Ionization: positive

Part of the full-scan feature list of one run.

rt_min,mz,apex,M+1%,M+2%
14.31,102.130,1.1e1,-,-
14.32,102.092,9.1e0,-,-
14.32,284.930,1.3e1,-,-
14.33,542.215,3.4e1,-,-
14.33,443.343,1.9e1,-,-
14.33,949.559,9.1e0,-,-
14.34,686.155,8.4e0,-,-
14.35,422.387,2.1e1,-,-
14.35,142.992,1.9e1,-,-
14.35,538.210,1.8e1,-,-
14.35,292.118,8.1e0,-,-
14.36,313.920,1.3e1,-,-
14.36,510.462,1.0e1,-,-
14.36,391.243,9.1e0,-,-
14.37,531.404,1.1e1,-,-
14.38,111.525,5.3e1,-,-
14.38,967.555,3.6e1,53,-
14.38,466.426,2.6e1,-,-
14.38,1025.500,1.6e1,-,-
14.38,156.997,1.3e1,-,-
14.38,284.922,1.3e1,-,-
14.38,271.098,3.5e1,-,-
14.38,315.297,1.1e1,-,-
14.39,483.283,5.2e1,-,-
14.39,145.962,2.4e1,-,-
14.39,1023.482,2.3e1,-,-
14.39,399.318,1.4e1,-,-
14.39,544.227,1.1e1,-,-
14.39,137.974,9.1e0,-,-
14.40,101.076,2.7e1,-,-
14.40,1026.487,9.1e0,-,-
14.40,292.118,8.1e0,-,-
14.41,511.223,1.2e1,-,-
14.41,480.472,1.0e1,-,-
14.41,530.337,9.6e0,-,-
14.42,355.296,1.2e1,-,-
14.42,713.226,1.2e1,-,-
14.42,101.011,1.0e1,-,-
14.43,115.971,2.1e1,-,-
14.43,239.244,1.4e1,-,-
14.43,540.553,1.3e1,-,-
14.43,503.232,1.2e1,-,-
14.43,113.020,4.3e1,-,-
14.43,965.569,2.4e1,-,-
14.43,100.015,2.1e1,-,-
14.43,526.536,1.3e1,-,-
14.44,548.532,1.3e1,-,-
14.44,300.989,1.2e1,-,-
14.44,520.496,9.1e0,-,-
14.45,270.611,3.1e1,-,-
14.45,304.979,2.6e1,-,-
14.45,110.023,1.6e1,-,-
14.46,540.206,3.4e1,-,-
14.46,369.193,1.6e1,-,-
14.46,256.927,1.3e1,-,-
14.46,102.134,1.2e1,-,-
14.46,564.565,1.2e1,-,-
14.47,292.623,1.4e1,-,-
14.48,223.996,2.8e1,-,-
14.48,578.204,2.6e1,-,-
14.48,315.285,1.6e1,-,-
14.48,138.977,1.2e1,-,-
14.49,143.964,5.5e1,-,-
14.49,578.549,1.4e1,-,-
14.49,486.302,1.1e1,-,-
14.49,378.366,8.1e0,-,-
14.49,338.357,2.2e1,-,-
14.49,512.232,1.4e1,-,-
14.49,540.566,1.4e1,-,-
14.50,1023.491,2.2e1,-,-
14.51,536.203,1.7e1,-,-
14.51,452.398,1.3e1,-,-
14.51,101.013,9.1e0,-,-
14.52,468.475,1.4e1,-,-
14.52,154.973,9.1e0,-,-
14.53,367.195,1.8e1,-,-
14.53,142.996,1.7e1,-,-
14.53,513.248,1.4e1,-,-
14.53,492.462,1.2e1,-,-
14.54,182.969,4.0e1,-,-
14.54,968.572,2.3e1,-,-
14.54,466.438,1.6e1,-,-
14.54,302.985,5.4e1,-,-
14.54,506.263,2.3e1,-,-
14.54,552.552,1.5e1,-,-
14.54,544.229,1.3e1,-,-
14.55,141.001,3.6e1,-,-
14.55,115.972,2.4e1,-,-
14.55,102.132,1.1e1,-,-
14.56,468.293,3.2e1,-,-
14.56,641.137,1.4e1,-,-
14.57,257.275,5.2e1,-,-
14.58,113.023,2.7e1,-,-
14.58,291.625,2.4e1,-,-
14.59,302.990,5.6e1,-,-
14.59,115.969,2.0e1,-,-
14.59,100.017,1.9e1,-,-
14.59,145.006,9.1e0,-,-
14.59,117.966,8.1e0,-,-
14.60,186.988,3.5e1,-,-
14.60,182.973,3.4e1,-,-
14.60,312.268,3.2e1,-,-
14.60,245.888,3.1e1,-,-
14.60,646.625,9.1e0,-,-
14.61,967.556,3.5e1,-,-
14.61,115.971,2.5e1,-,-
14.61,142.992,1.6e1,-,-
14.62,1021.491,1.4e1,-,-
14.63,368.633,1.8e1,-,-
14.63,486.288,1.5e1,-,-
14.63,450.276,1.4e1,-,-
14.63,588.249,1.1e1,-,-
14.64,141.000,3.8e1,-,-
14.64,540.213,3.7e1,-,-
14.64,660.290,2.6e1,-,-
14.64,145.958,2.2e1,-,-
14.64,566.567,1.8e1,-,-
14.64,538.217,1.3e1,-,-
14.64,1025.472,1.3e1,-,-
14.64,101.511,1.1e1,-,-
14.64,987.512,8.1e0,-,-
14.65,636.312,3.1e1,-,-
14.65,969.571,1.6e1,-,-
14.65,149.029,9.1e0,-,-
14.65,636.300,3.5e1,-,-
14.66,543.214,3.4e1,-,-
14.66,367.635,3.3e1,-,-
14.66,965.538,2.2e1,-,-
14.66,486.311,1.6e1,-,-
14.66,711.211,1.3e1,-,-
14.66,594.604,1.2e1,-,-
14.66,1121.560,1.2e1,-,-
14.67,537.205,2.0e1,-,-
14.67,354.340,1.8e1,-,-
14.67,433.249,1.7e1,-,-
14.67,536.513,1.1e1,-,-
14.67,498.517,1.0e1,-,-
14.68,302.985,5.5e1,-,-
14.68,639.135,3.0e1,-,-
14.68,291.615,2.8e1,-,-
14.68,468.295,2.6e1,-,-
14.68,100.013,1.9e1,-,-
14.68,687.133,1.8e1,-,-
14.69,468.455,1.8e1,-,-
14.69,554.564,1.1e1,-,-
14.69,256.930,1.0e1,-,-
14.71,270.104,5.9e1,-,-
14.71,506.267,2.4e1,-,-
14.71,592.594,1.4e1,-,-
14.71,644.630,1.0e1,-,-
14.72,271.100,2.6e1,-,-
14.72,494.482,1.9e1,-,-
14.72,101.012,1.3e1,-,-
14.73,114.017,9.7e0,-,-
14.74,522.517,1.4e1,-,-
14.74,417.249,1.2e1,-,-
14.74,643.117,1.1e1,-,-
14.75,524.520,1.7e1,-,-
14.75,454.430,1.2e1,-,-
14.75,270.597,1.1e1,-,-
14.75,530.359,1.1e1,-,-
14.76,314.288,5.4e1,-,-
14.76,113.018,3.1e1,-,-
14.76,608.629,1.5e1,-,-
14.76,468.470,1.3e1,-,-
14.76,609.618,1.1e1,-,-
14.76,141.003,4.5e1,-,-
14.76,619.601,1.0e1,-,-
14.76,344.014,9.1e0,-,-
14.77,637.325,3.2e1,-,-
14.77,548.541,1.4e1,-,-
14.78,145.962,2.7e1,-,-
14.78,512.240,9.1e0,-,-
14.79,466.277,4.9e1,-,-
14.79,492.466,1.8e1,-,-
14.79,482.477,1.8e1,-,-
14.79,144.987,1.7e1,-,-
14.79,687.147,1.6e1,-,-
14.79,568.592,1.3e1,-,-
14.79,290.618,1.2e1,-,-
14.81,540.195,2.6e1,-,-
14.81,586.564,1.4e1,-,-
14.81,110.022,1.3e1,-,-
14.81,101.510,9.1e0,-,-
14.81,102.095,9.0e0,-,-
14.82,606.610,1.8e1,-,-
14.82,576.550,1.6e1,-,-
14.82,632.618,1.5e1,-,-
14.82,596.612,1.5e1,-,-
14.82,624.645,1.4e1,-,-
14.82,616.598,1.3e1,-,-
14.82,580.201,1.1e1,-,-
14.82,304.981,2.0e1,-,-
14.82,620.621,1.6e1,-,-
14.82,183.968,1.0e1,-,-
14.82,628.608,9.1e0,-,-
14.83,186.988,2.6e1,-,-
14.83,352.180,2.0e1,-,-
14.83,265.268,1.2e1,-,-
14.84,485.297,4.3e1,-,-
